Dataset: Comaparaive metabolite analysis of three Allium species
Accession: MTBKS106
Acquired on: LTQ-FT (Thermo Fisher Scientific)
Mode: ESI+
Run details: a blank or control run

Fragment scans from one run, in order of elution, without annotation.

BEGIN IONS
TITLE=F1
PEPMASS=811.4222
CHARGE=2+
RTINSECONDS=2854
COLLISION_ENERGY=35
665.790 63
666.503 58
680.108 429
681.095 71
722.376 53
723.075 75
736.558 999
737.473 165
788.129 181
793.143 74
794.136 39
801.778 48
994.467 43
1065.522 71
1164.513 135
1165.522 93
1221.614 66
1222.603 36
END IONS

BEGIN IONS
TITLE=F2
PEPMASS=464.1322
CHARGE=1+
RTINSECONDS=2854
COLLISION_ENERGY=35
191.147 31
191.972 80
193.013 246
194.107 421
195.010 919
207.171 151
208.106 267
209.098 999
210.239 100
211.117 146
212.060 27
213.040 33
227.023 87
250.085 33
418.139 42
445.309 157
446.340 57
454.407 27
END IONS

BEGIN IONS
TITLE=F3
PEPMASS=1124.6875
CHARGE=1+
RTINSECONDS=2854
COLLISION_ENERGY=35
994.524 41
995.597 69
1038.718 26
1065.623 479
1066.650 999
1067.787 44
1096.737 37
1105.660 106
1106.684 273
END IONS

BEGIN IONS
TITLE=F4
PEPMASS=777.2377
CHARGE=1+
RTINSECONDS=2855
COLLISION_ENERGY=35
267.061 98
281.028 432
282.141 236
342.172 216
355.215 230
356.125 159
370.990 255
371.982 147
429.074 288
430.103 315
444.858 166
446.110 257
503.023 349
503.861 484
740.659 359
741.612 999
758.016 95
759.192 167
END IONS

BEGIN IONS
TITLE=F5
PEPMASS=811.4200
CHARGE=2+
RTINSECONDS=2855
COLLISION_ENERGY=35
666.016 117
680.066 487
680.996 129
722.596 119
727.606 43
736.601 999
737.515 181
788.077 198
789.075 61
793.165 81
794.177 62
801.751 71
994.402 46
1065.462 67
1164.556 175
1165.519 98
1221.605 70
1222.601 53
END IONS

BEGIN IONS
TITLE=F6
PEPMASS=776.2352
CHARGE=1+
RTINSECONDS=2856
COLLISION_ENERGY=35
251.038 59
265.135 70
267.110 99
281.151 665
297.021 98
298.826 80
325.104 122
341.015 254
355.033 382
370.876 382
429.098 478
444.825 234
502.855 703
518.852 120
645.430 78
701.914 117
739.667 83
740.439 999
END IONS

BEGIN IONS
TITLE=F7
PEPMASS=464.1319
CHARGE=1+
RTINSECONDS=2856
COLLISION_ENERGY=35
179.178 35
192.138 52
193.055 414
194.086 512
195.013 999
196.062 62
206.998 139
208.044 343
209.054 997
210.124 152
211.098 137
226.909 106
236.029 25
249.866 30
298.345 32
419.298 37
445.409 208
446.447 126
END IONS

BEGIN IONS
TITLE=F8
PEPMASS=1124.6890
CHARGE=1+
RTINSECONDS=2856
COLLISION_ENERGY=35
994.606 41
995.652 67
1038.676 41
1065.634 626
1066.624 999
1067.688 63
1095.636 27
1096.605 42
1105.617 133
1106.620 284
END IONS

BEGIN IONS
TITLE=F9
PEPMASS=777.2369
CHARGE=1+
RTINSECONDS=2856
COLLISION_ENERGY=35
267.097 89
281.047 520
282.125 267
340.933 140
342.073 110
356.152 155
371.096 192
428.928 252
430.091 314
445.000 148
445.962 147
502.713 265
503.665 517
519.005 98
702.383 98
740.393 265
741.477 999
759.714 90
END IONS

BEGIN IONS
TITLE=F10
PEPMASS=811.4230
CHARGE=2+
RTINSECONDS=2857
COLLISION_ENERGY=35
666.068 228
680.100 874
681.074 151
722.600 230
727.640 105
736.353 999
737.039 947
788.084 350
789.087 99
793.718 166
801.655 124
994.455 84
1065.489 143
1066.490 73
1164.548 286
1165.526 180
1221.574 135
1222.613 87
END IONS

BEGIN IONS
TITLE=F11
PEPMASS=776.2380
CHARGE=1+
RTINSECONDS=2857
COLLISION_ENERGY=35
249.069 91
251.168 80
267.009 200
281.055 999
297.023 124
324.994 96
341.081 311
355.048 290
370.992 488
415.061 71
429.004 546
444.894 520
502.798 946
518.922 212
701.789 84
740.101 669
740.716 702
757.244 72
END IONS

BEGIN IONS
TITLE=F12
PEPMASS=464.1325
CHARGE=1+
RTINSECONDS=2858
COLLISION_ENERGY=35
190.995 46
192.075 45
193.025 378
194.011 412
195.076 999
196.096 28
207.105 123
208.220 420
209.075 752
210.139 135
211.100 190
212.778 28
226.087 27
227.048 146
236.284 27
445.382 198
446.318 88
446.966 41
END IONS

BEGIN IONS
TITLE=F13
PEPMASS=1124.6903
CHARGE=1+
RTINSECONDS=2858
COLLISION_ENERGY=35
864.553 25
994.625 35
995.704 74
1038.659 41
1065.676 355
1066.643 999
1067.692 92
1096.680 56
1105.880 123
1106.692 274
1107.704 28
END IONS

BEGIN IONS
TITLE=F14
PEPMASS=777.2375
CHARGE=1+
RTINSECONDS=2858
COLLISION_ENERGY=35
267.162 162
281.019 621
282.037 305
297.035 126
340.977 135
354.997 196
356.137 182
370.919 266
371.937 126
429.043 292
430.102 242
444.852 133
445.958 118
502.816 382
503.926 439
519.858 101
740.398 467
741.495 999
END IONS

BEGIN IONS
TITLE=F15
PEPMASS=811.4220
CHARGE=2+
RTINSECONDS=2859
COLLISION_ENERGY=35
666.053 171
679.803 400
680.501 479
722.680 253
728.023 78
736.355 833
736.956 999
737.924 71
787.847 127
788.606 207
793.333 117
794.121 64
801.720 90
1065.437 95
1066.463 64
1164.566 254
1165.540 134
1221.527 122
END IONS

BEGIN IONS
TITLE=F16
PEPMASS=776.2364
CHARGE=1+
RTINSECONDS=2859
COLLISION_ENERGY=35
249.128 77
251.015 42
265.043 47
267.036 152
281.088 834
296.986 155
325.003 80
340.978 313
355.116 244
370.906 376
429.082 496
444.949 401
502.900 703
518.828 180
701.916 56
739.769 110
740.589 999
758.068 116
END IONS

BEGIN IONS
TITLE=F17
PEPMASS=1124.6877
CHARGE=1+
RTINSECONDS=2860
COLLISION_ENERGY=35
863.490 20
864.541 25
994.609 61
995.645 67
1037.732 28
1038.629 35
1062.634 20
1065.641 636
1066.642 999
1067.706 58
1095.696 21
1096.747 41
1105.645 143
1106.680 247
END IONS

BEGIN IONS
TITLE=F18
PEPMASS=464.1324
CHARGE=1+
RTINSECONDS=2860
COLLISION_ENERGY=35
191.126 30
192.094 43
193.032 329
194.072 364
194.986 942
195.917 89
207.080 128
208.016 218
208.988 999
210.013 53
211.001 146
212.147 34
213.067 37
226.160 47
226.929 106
366.373 39
445.290 131
446.214 46
END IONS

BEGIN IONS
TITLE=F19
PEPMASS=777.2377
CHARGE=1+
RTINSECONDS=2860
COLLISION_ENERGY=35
267.094 159
281.047 505
282.139 230
341.086 93
342.168 113
355.103 108
356.040 132
370.900 315
372.021 205
428.910 224
430.022 363
445.025 196
445.994 217
502.814 199
503.946 398
740.534 398
741.540 999
758.524 100
END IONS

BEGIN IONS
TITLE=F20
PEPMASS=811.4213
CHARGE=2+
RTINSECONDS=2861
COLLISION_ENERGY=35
666.035 122
680.112 480
681.118 62
722.631 95
727.645 47
736.593 999
737.513 205
787.856 107
788.618 117
793.173 87
794.075 41
801.817 60
994.438 39
1065.448 63
1164.583 141
1165.565 98
1166.515 38
1221.603 78
END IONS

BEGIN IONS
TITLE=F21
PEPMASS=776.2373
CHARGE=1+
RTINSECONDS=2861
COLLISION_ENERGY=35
248.931 76
250.924 66
265.074 118
267.070 184
281.027 931
296.766 165
298.725 90
325.010 106
341.115 299
354.990 284
371.016 594
429.017 500
445.056 442
502.889 999
518.788 255
701.701 85
740.038 436
740.750 903
END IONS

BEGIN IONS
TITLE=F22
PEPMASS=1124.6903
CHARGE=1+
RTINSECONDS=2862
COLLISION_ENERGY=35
864.495 23
994.819 22
995.682 67
1038.639 42
1062.667 20
1065.655 341
1066.647 999
1067.585 70
1096.741 41
1105.668 83
1106.637 247
END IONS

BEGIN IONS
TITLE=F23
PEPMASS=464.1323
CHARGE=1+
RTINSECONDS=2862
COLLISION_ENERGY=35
179.058 70
191.172 50
191.953 39
192.956 334
194.010 323
195.104 999
196.173 35
207.117 120
208.071 230
209.036 864
210.106 104
211.085 120
213.126 46
224.982 46
227.107 74
445.384 145
446.447 43
454.310 42
END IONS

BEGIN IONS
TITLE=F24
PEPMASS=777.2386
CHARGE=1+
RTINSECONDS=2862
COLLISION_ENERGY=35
267.017 187
281.149 675
282.173 433
340.928 151
342.113 165
355.148 241
356.086 197
371.060 229
372.028 173
429.073 260
430.039 208
444.870 180
446.026 213
502.859 311
503.893 569
702.560 159
740.768 459
741.551 999
END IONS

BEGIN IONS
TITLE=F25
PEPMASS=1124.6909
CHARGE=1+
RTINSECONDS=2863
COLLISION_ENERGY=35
898.509 20
994.611 41
995.682 70
1037.668 25
1038.592 37
1065.643 532
1066.640 999
1067.595 70
1096.634 34
1105.627 126
1106.654 262
END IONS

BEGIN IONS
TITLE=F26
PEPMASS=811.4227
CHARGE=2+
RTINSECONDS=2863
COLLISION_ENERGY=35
665.903 93
666.549 75
679.851 369
680.658 439
722.637 220
736.251 857
737.029 999
738.061 67
788.117 260
789.224 62
793.617 108
801.708 92
994.438 68
1065.433 102
1164.552 263
1165.521 150
1221.604 92
1222.617 70
END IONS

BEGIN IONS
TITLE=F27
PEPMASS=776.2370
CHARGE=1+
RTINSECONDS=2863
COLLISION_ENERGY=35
248.965 54
250.979 99
265.054 84
266.990 183
281.066 999
297.050 125
298.890 54
324.938 64
341.035 171
355.156 255
370.978 405
429.050 448
444.873 422
502.996 653
518.812 95
739.891 210
740.592 751
757.365 68
END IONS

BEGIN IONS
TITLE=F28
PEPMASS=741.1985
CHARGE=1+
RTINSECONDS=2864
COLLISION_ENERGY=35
265.013 215
281.004 403
500.222 154
502.562 252
519.164 167
553.351 193
592.967 406
626.588 145
627.346 137
638.133 129
680.451 136
681.641 166
695.274 135
708.849 171
722.551 999
723.526 485
724.579 195
725.971 543
END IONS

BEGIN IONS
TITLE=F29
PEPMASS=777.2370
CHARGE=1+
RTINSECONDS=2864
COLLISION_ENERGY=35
281.037 714
282.118 214
297.002 137
341.116 168
355.103 348
356.049 158
370.926 297
371.988 146
429.078 359
430.117 155
444.903 292
445.995 173
502.774 469
503.866 393
518.800 132
740.378 696
741.455 999
758.639 132
END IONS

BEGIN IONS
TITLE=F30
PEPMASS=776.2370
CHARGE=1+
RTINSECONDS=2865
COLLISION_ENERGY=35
249.051 106
250.989 88
265.129 66
267.083 143
281.122 999
296.778 93
325.002 170
341.019 316
355.050 290
370.953 491
429.077 727
444.950 424
502.786 876
518.914 204
701.834 93
739.824 248
740.572 973
757.637 82
END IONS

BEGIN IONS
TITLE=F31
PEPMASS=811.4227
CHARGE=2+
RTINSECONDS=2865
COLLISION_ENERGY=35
665.786 67
666.526 81
680.188 516
722.552 130
727.795 44
736.590 999
737.541 172
788.093 189
788.915 54
793.240 82
801.711 56
994.441 43
1065.459 68
1066.530 41
1164.491 155
1165.592 110
1221.571 60
1222.572 58
END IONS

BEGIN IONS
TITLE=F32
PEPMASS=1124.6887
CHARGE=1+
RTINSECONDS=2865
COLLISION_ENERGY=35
864.614 22
994.615 61
995.634 76
1037.790 23
1038.764 42
1065.693 737
1066.644 999
1067.726 71
1095.623 24
1096.654 37
1105.658 155
1106.697 276
END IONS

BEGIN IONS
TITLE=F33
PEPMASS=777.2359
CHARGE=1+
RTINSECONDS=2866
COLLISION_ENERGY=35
267.160 116
281.083 692
282.055 377
341.072 150
342.147 138
355.103 222
356.003 166
370.922 253
372.035 210
429.039 321
430.085 372
444.975 189
446.040 200
502.790 352
504.003 481
740.727 441
741.669 999
758.763 115
END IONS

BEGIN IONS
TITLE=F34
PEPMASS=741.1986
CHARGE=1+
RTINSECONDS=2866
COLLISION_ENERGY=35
280.980 296
502.746 216
517.174 221
518.505 195
519.263 330
544.533 172
570.372 218
571.172 214
574.488 163
575.744 513
579.194 291
592.942 404
637.493 195
694.703 233
722.574 999
723.699 416
724.872 456
725.763 307
END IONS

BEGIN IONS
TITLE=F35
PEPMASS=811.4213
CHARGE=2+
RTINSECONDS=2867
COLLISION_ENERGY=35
666.043 205
680.099 869
681.108 133
722.509 204
723.173 101
727.649 69
736.382 999
737.077 939
788.081 338
793.584 99
801.744 118
1065.438 119
1066.542 63
1164.496 279
1165.491 162
1166.591 62
1221.591 98
1222.567 62
END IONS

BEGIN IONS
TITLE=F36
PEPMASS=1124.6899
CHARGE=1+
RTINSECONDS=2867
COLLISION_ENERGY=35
863.564 20
994.649 54
995.647 80
1038.625 36
1062.691 22
1065.625 582
1066.635 999
1067.721 54
1095.626 20
1096.697 30
1105.648 118
1106.663 240
END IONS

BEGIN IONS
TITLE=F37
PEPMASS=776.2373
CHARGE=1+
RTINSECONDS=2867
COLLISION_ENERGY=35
251.090 73
265.085 72
267.031 191
281.075 999
296.966 123
341.052 237
355.162 295
370.953 397
428.952 512
444.868 349
502.885 626
518.761 132
645.399 73
701.993 172
739.947 229
740.599 760
757.669 71
758.642 98
END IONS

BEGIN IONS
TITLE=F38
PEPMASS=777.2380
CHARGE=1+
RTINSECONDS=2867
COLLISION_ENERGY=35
281.138 611
282.148 269
298.299 86
341.037 96
342.103 88
355.112 170
356.085 97
370.958 262
372.045 237
429.006 281
430.049 175
444.902 146
502.935 337
504.000 341
518.946 92
739.839 99
740.799 999
741.759 490
END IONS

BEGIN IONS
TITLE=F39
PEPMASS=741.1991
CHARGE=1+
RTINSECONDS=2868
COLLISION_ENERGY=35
263.856 124
281.111 334
450.507 120
573.510 174
574.479 316
575.179 111
590.991 127
591.850 111
593.086 195
627.467 119
683.449 111
697.316 169
709.715 145
712.192 165
722.342 693
723.269 999
724.302 140
725.677 411
END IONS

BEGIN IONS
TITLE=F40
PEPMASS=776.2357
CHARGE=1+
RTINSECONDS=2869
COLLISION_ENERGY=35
249.012 88
265.134 105
267.068 158
281.168 974
296.906 92
298.811 66
325.156 101
341.061 282
355.165 288
370.972 411
429.020 621
444.985 375
502.911 755
518.835 121
701.895 107
739.730 280
740.605 999
757.448 71
END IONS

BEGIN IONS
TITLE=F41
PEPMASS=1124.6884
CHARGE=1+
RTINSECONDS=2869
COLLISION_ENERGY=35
864.570 21
994.662 45
995.575 66
1037.802 29
1038.684 36
1065.663 607
1066.632 999
1067.717 73
1095.763 23
1096.717 36
1105.657 134
1106.657 254
END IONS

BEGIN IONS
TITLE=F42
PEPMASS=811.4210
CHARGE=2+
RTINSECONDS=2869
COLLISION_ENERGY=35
666.033 170
680.079 678
680.996 152
722.656 182
727.730 77
736.412 999
737.086 918
788.163 300
789.031 70
793.622 120
801.731 112
994.543 63
1065.489 118
1066.516 64
1164.524 230
1165.477 173
1221.640 80
1222.615 62
END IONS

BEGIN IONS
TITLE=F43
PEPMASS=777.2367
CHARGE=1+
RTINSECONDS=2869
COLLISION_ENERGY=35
251.133 156
267.036 167
281.039 834
282.134 351
341.059 228
354.999 393
371.047 447
371.969 229
429.005 527
444.905 348
445.905 205
502.837 520
503.833 521
702.341 210
740.024 226
740.650 758
741.500 999
758.260 173
END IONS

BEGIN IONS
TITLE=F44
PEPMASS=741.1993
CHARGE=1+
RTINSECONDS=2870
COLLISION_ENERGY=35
280.965 192
298.678 209
355.169 309
516.346 166
523.311 284
529.299 355
575.899 201
593.262 236
626.317 176
648.655 159
695.333 308
697.422 241
705.682 242
719.134 163
722.742 945
723.624 999
725.002 391
725.849 459
END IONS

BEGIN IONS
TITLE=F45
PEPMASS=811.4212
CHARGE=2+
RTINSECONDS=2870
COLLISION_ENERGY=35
666.013 151
680.077 710
681.008 155
722.670 201
727.743 80
736.418 999
737.050 848
737.915 66
787.802 155
788.422 140
789.202 72
793.228 95
1065.474 109
1066.569 76
1164.542 249
1165.547 161
1221.545 115
1222.539 79
END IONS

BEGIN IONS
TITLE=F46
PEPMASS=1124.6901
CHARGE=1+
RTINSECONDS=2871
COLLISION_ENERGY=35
863.537 21
864.463 22
994.549 44
995.639 79
1038.664 33
1065.632 422
1066.626 999
1067.613 77
1096.644 51
1105.731 116
1106.673 248
END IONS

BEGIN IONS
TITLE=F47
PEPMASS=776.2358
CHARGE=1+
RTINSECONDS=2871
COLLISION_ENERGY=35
251.110 81
265.138 78
267.088 180
281.076 879
297.054 104
325.095 101
341.097 266
355.076 341
371.035 300
428.958 445
444.984 261
502.935 679
518.824 218
702.270 109
739.780 317
740.664 999
757.601 87
758.665 59
END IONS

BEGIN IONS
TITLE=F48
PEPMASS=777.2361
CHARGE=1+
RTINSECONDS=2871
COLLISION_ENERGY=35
267.098 157
281.117 512
282.221 301
341.066 128
355.096 152
356.181 171
370.954 232
371.971 195
429.058 253
430.074 134
445.005 225
446.009 130
502.805 269
503.903 313
519.754 143
740.454 251
741.582 999
759.375 122
END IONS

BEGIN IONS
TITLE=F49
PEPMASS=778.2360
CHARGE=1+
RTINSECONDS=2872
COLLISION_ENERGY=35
281.108 786
282.101 490
283.245 331
297.078 205
355.053 211
356.158 273
371.904 227
373.059 217
428.977 270
430.125 282
430.989 241
445.035 160
502.887 285
504.032 344
505.008 498
740.827 268
742.033 999
742.841 886
END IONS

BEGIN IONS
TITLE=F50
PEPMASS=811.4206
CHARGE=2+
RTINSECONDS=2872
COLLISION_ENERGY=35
666.161 153
679.787 253
680.539 289
722.338 53
722.941 69
728.001 46
736.551 999
737.520 198
788.109 152
789.101 50
793.307 58
801.706 59
994.472 49
1065.551 57
1164.535 160
1165.556 93
1221.470 57
1222.567 44
END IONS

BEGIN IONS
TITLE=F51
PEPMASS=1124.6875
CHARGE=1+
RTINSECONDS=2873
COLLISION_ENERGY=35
864.545 24
899.414 21
994.586 43
995.582 76
1038.609 43
1065.673 433
1066.650 999
1067.595 63
1096.659 36
1105.676 101
1106.656 269
END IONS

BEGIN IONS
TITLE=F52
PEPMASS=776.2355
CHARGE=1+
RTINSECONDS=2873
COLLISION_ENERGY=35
249.062 91
251.020 102
267.198 196
281.047 887
296.931 173
324.989 96
341.034 207
355.095 368
370.987 352
429.055 578
444.940 274
502.867 785
518.684 196
646.022 70
701.979 94
739.473 116
740.517 999
758.191 86
END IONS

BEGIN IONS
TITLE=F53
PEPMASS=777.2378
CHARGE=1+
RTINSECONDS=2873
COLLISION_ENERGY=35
266.973 96
268.165 110
281.059 443
282.075 337
342.068 137
354.976 167
356.147 121
371.049 204
372.104 125
429.025 224
430.097 235
444.820 94
445.783 166
503.059 340
503.893 371
518.750 106
740.491 425
741.547 999
END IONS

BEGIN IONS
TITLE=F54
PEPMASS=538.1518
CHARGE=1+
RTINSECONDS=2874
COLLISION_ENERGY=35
283.126 318
325.371 151
335.260 213
462.512 117
477.486 120
482.143 105
494.133 109
501.555 185
502.473 211
506.015 125
507.150 122
510.242 122
519.316 663
520.450 626
521.247 999
522.138 199
528.763 228
529.591 317
END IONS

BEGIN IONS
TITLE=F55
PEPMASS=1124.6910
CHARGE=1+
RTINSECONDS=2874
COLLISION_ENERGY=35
994.688 53
995.631 66
1037.700 25
1038.636 31
1065.677 661
1066.658 999
1067.717 80
1095.627 20
1096.764 33
1105.674 136
1106.663 235
END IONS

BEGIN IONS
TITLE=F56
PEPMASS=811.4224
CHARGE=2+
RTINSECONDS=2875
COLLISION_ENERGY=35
666.174 178
680.076 780
681.025 162
722.745 189
728.012 64
736.304 952
737.059 999
788.148 297
789.004 94
793.151 130
794.033 74
801.705 86
1065.487 111
1164.547 224
1165.503 142
1166.512 60
1221.585 102
1222.643 63
END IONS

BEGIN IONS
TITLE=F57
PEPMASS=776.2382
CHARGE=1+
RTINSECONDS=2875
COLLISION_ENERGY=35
249.016 100
251.072 69
264.969 107
266.971 174
281.164 827
297.070 117
341.128 205
355.152 304
371.019 383
429.005 452
444.927 373
502.265 73
503.000 584
518.912 179
739.180 102
740.500 999
757.695 60
758.988 70
END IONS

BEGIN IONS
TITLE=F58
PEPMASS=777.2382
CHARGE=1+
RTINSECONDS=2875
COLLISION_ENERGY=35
267.142 235
281.069 926
282.097 361
296.979 193
340.977 189
342.048 159
355.075 188
370.994 413
429.080 317
430.064 246
444.949 203
445.846 174
502.909 542
503.846 462
739.777 182
740.716 999
741.600 783
758.321 185
END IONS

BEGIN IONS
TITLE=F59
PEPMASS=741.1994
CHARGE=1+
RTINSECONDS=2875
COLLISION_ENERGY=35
342.730 150
426.274 186
500.677 163
558.537 155
568.437 218
574.308 174
577.201 219
593.008 162
627.464 352
641.351 162
654.028 247
666.817 146
676.140 149
695.496 180
700.325 135
722.549 578
723.572 999
726.074 251
END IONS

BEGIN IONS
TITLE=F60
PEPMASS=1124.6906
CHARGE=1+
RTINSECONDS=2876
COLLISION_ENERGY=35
994.569 31
995.636 70
1038.669 41
1065.103 26
1065.881 420
1066.697 999
1067.780 60
1096.720 46
1105.612 63
1106.657 262
1107.621 22
END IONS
